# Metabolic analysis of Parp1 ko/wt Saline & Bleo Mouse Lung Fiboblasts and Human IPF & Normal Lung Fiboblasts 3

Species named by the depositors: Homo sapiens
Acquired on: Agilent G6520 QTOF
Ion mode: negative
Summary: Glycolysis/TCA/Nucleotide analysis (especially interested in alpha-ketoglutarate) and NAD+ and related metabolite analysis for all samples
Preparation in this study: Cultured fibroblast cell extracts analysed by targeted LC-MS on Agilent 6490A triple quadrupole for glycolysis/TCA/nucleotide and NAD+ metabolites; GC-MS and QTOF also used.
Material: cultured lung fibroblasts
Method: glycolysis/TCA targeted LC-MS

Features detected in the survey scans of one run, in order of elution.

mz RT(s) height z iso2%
292.893 1770 7.9e2 - -
1046.005 1771 6.5e2 - -
339.029 1771 6.1e2 - -
303.230 1771 5.5e2 - -
257.238 1771 4.9e2 - -
177.042 1772 8.9e2 - -
250.037 1772 6.6e2 - -
209.067 1772 5.9e2 - -
968.993 1772 5.8e2 - -
116.997 1772 5.3e2 - -
212.931 1773 6.0e2 - -
276.930 1773 5.6e2 - -
177.040 1774 6.9e2 - -
287.910 1774 5.5e2 - -
211.063 1774 5.5e2 - -
257.926 1775 5.7e2 - -
187.096 1775 5.0e2 - -
157.084 1775 4.8e2 - -
265.147 1778 1.0e3 - -
176.987 1778 7.3e2 - -
897.016 1778 6.2e2 - -
255.827 1778 5.4e2 - -
272.882 1780 9.0e2 - -
292.890 1780 5.8e2 - -
347.010 1780 4.9e2 - -
312.907 1781 1.3e3 - -
336.897 1782 1.2e3 - -
195.906 1782 4.9e2 - -
325.014 1783 1.0e3 - -
171.100 1783 9.8e2 - -
186.972 1783 6.1e2 - -
364.892 1783 5.6e2 - -
151.052 1783 5.4e2 - -
339.029 1784 5.1e2 - -
241.217 1785 1.3e3 - -
435.082 1785 1.1e3 - -
257.821 1785 6.0e2 - -
257.922 1785 5.9e2 - -
263.054 1787 8.4e2 - -
177.038 1788 7.8e2 - -
292.889 1788 6.0e2 - -
882.022 1788 5.1e2 - -
341.000 1788 5.0e2 - -
314.906 1789 8.1e2 - -
223.022 1789 6.0e2 - -
195.030 1789 5.7e2 - -
999.008 1790 6.3e2 - -
257.239 1790 4.9e2 - -
274.051 1791 9.2e2 - -
130.087 1791 7.7e2 - -
299.003 1791 7.5e2 - -
969.006 1791 5.7e2 - -
248.041 1792 7.4e2 - -
941.005 1792 6.8e2 - -
138.018 1792 5.3e2 - -
325.183 1793 9.3e2 - -
209.935 1793 9.1e2 - -
332.913 1795 5.2e2 - -
340.992 1795 5.1e2 - -
305.020 1796 6.5e2 - -
828.985 1796 5.2e2 - -
129.091 1797 1.1e3 - -
339.031 1797 8.0e2 - -
234.925 1797 7.2e2 - -
116.970 1798 1.2e3 - -
325.018 1798 8.7e2 - -
269.250 1798 6.4e2 - -
796.022 1798 6.2e2 - -
347.004 1798 5.8e2 - -
999.023 1799 5.5e2 - -
1010.018 1799 5.1e2 - -
249.977 1799 4.9e2 - -
248.042 1800 9.5e2 - -
982.291 1800 7.5e2 - -
312.908 1802 1.2e3 - -
1043.044 1804 4.8e2 - -
265.148 1805 9.2e2 - -
185.152 1805 5.3e2 - -
314.909 1806 5.7e2 - -
1080.009 1806 5.7e2 - -
608.603 1807 6.7e2 - -
271.158 1808 6.9e2 - -
347.008 1808 6.5e2 - -
155.946 1808 6.3e2 - -
332.914 1809 7.4e2 - -
257.924 1809 6.3e2 - -
357.928 1809 5.7e2 - -
195.032 1809 5.7e2 - -
287.912 1810 5.6e2 - -
709.939 1810 5.5e2 - -
279.231 1810 5.3e2 - -
1036.064 1810 5.1e2 - -
253.216 1811 1.1e3 - -
325.015 1811 8.2e2 - -
469.942 1812 7.0e2 - -
940.996 1812 6.3e2 - -
269.246 1813 6.4e2 - -
396.866 1813 5.5e2 - -
211.930 1813 4.9e2 - -
263.053 1814 8.5e2 - -
287.909 1814 4.8e2 - -
225.078 1815 6.6e2 - -
969.004 1815 5.8e2 - -
174.954 1816 1.0e3 - -
281.248 1818 1.2e3 - -
299.001 1818 8.6e2 - -
305.023 1818 7.8e2 - -
387.018 1818 6.5e2 - -
608.101 1818 6.0e2 - -
183.007 1818 5.7e2 - -
311.910 1819 6.2e2 - -
223.018 1819 5.8e2 - -
693.969 1821 7.5e2 - -
174.988 1821 6.7e2 - -
1176.241 1822 8.7e2 - -
263.055 1822 7.1e2 - -
757.978 1822 6.4e2 - -
138.021 1822 4.8e2 - -
171.101 1825 9.8e2 - -
150.933 1825 7.4e2 - -
177.038 1827 7.9e2 - -
196.901 1827 4.9e2 - -
116.971 1828 7.2e2 - -
330.920 1829 1.1e3 - -
116.928 1829 5.3e2 - -
1063.018 1829 5.1e2 - -
242.174 1829 4.8e2 - -
263.051 1830 1.1e3 - -
234.922 1830 8.8e2 - -
223.019 1830 5.2e2 - -
209.066 1831 8.5e2 - -
417.074 1831 8.1e2 - -
1006.973 1831 5.9e2 - -
136.889 1832 7.7e2 - -
249.974 1832 7.5e2 - -
183.003 1832 6.2e2 - -
152.934 1832 5.6e2 - -
715.971 1833 6.8e2 - -
288.909 1834 1.3e3 - -
325.185 1835 5.2e2 - -
271.155 1836 5.9e2 - -
130.088 1836 5.9e2 - -
262.060 1836 5.2e2 - -
608.097 1837 5.2e2 2 -
129.091 1838 1.0e3 - -
1005.008 1838 6.0e2 - -
984.988 1839 5.2e2 - -
994.026 1840 7.3e2 - -
174.987 1840 7.2e2 - -
259.923 1840 5.1e2 - -
481.962 1840 4.8e2 - -
257.238 1841 5.0e2 - -
271.158 1842 6.0e2 - -
269.243 1842 5.8e2 - -
336.899 1843 9.1e2 - -
263.053 1844 8.4e2 - -
999.014 1845 6.7e2 - -
325.182 1845 6.4e2 - -
1036.067 1845 5.6e2 - -
225.076 1845 5.5e2 - -
435.083 1846 9.9e2 - -
351.220 1846 5.4e2 - -
709.942 1846 4.9e2 - -
603.957 1847 6.9e2 - -
130.086 1847 5.8e2 - -
339.025 1847 4.9e2 - -
116.927 1848 5.7e2 - -
593.973 1848 4.8e2 - -
305.019 1849 8.0e2 - -
828.989 1849 5.9e2 - -
330.915 1850 9.7e2 - -
271.084 1850 7.0e2 - -
223.020 1850 6.0e2 - -
339.029 1851 7.3e2 - -
152.934 1851 6.0e2 - -
780.030 1852 1.0e3 - -
234.920 1852 8.3e2 - -
209.069 1852 7.2e2 - -
269.240 1852 6.8e2 - -
345.006 1852 5.2e2 - -
257.921 1853 6.6e2 - -
311.169 1854 1.1e3 - -
171.101 1855 9.0e2 - -
263.049 1855 8.7e2 - -
314.905 1855 7.8e2 - -
1034.989 1855 7.6e2 - -
347.010 1855 5.4e2 - -
325.017 1856 6.7e2 - -
209.932 1857 9.0e2 - -
183.007 1857 5.7e2 - -
693.975 1857 5.7e2 - -
274.050 1858 6.9e2 - -
984.997 1858 5.9e2 - -
994.025 1859 6.3e2 - -
325.177 1859 5.1e2 - -
234.001 1859 5.0e2 - -
257.925 1860 5.5e2 - -
212.931 1860 4.9e2 - -
340.994 1861 4.9e2 - -
235.180 1862 1.1e3 - -
